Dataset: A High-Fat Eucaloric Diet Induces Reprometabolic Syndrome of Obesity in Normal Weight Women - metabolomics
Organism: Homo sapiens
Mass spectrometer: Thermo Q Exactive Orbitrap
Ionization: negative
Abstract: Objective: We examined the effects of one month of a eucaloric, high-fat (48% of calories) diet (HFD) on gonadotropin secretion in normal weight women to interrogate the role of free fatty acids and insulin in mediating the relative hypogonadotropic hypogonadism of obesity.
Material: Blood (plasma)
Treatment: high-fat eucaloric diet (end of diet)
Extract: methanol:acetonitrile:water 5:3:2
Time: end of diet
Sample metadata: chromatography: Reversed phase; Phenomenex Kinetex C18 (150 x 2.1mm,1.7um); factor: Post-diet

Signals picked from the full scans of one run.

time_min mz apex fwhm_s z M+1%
0.52 141.066 3.9e5 2 - -
0.52 114.932 3.8e5 1 - -
0.52 194.927 3.5e5 2 - -
0.52 231.062 3.5e5 3 - -
0.52 207.014 3.0e5 3 - -
0.52 217.083 3.0e5 1 - -
0.52 387.035 2.9e5 1 - -
0.52 169.977 2.8e5 3 - -
0.52 311.037 2.6e5 2 - -
0.52 345.026 2.6e5 3 - -
0.52 147.029 2.6e5 6 - -
0.52 111.928 2.3e5 2 - -
0.52 246.086 2.2e5 1 - -
0.52 651.080 2.2e5 3 2 64
0.52 973.129 2.2e5 2 - -
0.52 332.028 1.9e5 3 - -
0.52 935.182 1.8e5 2 - -
0.52 167.978 1.8e5 1 - -
0.52 719.095 1.8e5 3 - -
0.52 670.053 1.7e5 3 - -
0.52 340.014 1.7e5 3 - -
0.52 478.072 1.7e5 2 - -
0.52 337.021 1.6e5 3 - -
0.52 129.066 1.6e5 3 - -
0.52 305.063 1.6e5 4 - -
0.52 254.982 1.6e5 3 - -
0.52 97.958 1.5e5 1 - -
0.52 73.230 8.8e4 3 - -
0.52 175.503 2.5e5 2 - -
0.52 171.076 2.2e5 2 - -
0.52 283.043 2.1e5 2 - -
0.52 172.829 2.1e5 4 - -
0.52 177.992 2.1e5 4 - -
0.52 391.009 2.0e5 3 - -
0.52 660.568 8.5e4 3 - -
0.53 354.994 3.0e5 5 - -
0.53 209.030 1.3e5 2 - -
0.54 117.018 4.8e5 3 - -
0.54 234.081 2.8e5 5 - -
0.54 168.836 2.4e5 3 - -
